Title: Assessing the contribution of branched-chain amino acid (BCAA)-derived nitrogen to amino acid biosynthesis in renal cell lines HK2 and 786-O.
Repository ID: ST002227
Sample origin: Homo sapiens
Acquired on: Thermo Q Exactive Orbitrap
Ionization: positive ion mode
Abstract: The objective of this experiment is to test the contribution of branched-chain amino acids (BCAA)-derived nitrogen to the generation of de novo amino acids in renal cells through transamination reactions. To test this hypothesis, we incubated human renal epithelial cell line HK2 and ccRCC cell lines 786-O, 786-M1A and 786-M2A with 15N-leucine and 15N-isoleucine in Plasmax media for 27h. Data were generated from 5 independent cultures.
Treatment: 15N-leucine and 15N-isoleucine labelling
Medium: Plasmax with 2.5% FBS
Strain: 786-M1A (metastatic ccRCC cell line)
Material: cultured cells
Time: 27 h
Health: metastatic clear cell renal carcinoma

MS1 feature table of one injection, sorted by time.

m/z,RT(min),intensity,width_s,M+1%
212.127,10.04,1.4e5,22,-
111.068,10.04,1.0e5,23,-
151.047,10.06,1.0e6,14,-
98.984,10.06,7.2e5,23,-
358.163,10.06,5.0e5,13,-
380.144,10.06,3.5e5,14,-
359.090,10.06,3.0e5,13,-
337.108,10.06,2.1e5,5,-
234.133,10.06,2.1e5,31,-
468.387,10.06,1.8e5,15,-
427.152,10.06,1.6e5,6,-
152.031,10.08,5.9e5,15,-
102.055,10.08,5.4e5,16,-
402.126,10.08,5.2e5,15,-
185.032,10.08,3.2e5,15,-
344.033,10.08,2.8e5,43,-
177.054,10.08,2.5e5,24,-
125.107,10.08,2.3e5,10,-
207.158,10.08,1.6e5,38,-
179.061,10.08,9.6e4,20,-
158.173,10.08,9.5e4,23,-
344.167,10.08,8.8e4,5,-
125.070,10.10,3.2e5,38,-
177.024,10.10,2.2e5,13,-
82.052,10.10,1.7e5,6,-
527.140,10.10,9.6e4,10,-
147.056,10.13,3.8e5,14,-
332.184,10.13,3.4e5,48,-
212.084,10.13,2.9e5,22,-
147.125,10.13,2.9e5,10,-
213.021,10.13,2.1e5,20,-
130.090,10.13,2.0e5,9,-
317.192,10.13,2.0e5,13,-
232.039,10.13,1.6e5,14,-
189.123,10.13,1.6e5,18,-
147.053,10.13,1.5e5,11,-
130.031,10.13,8.4e4,6,-
155.042,10.15,6.3e5,16,-
147.028,10.15,2.9e5,11,-
157.028,10.15,9.4e4,16,-
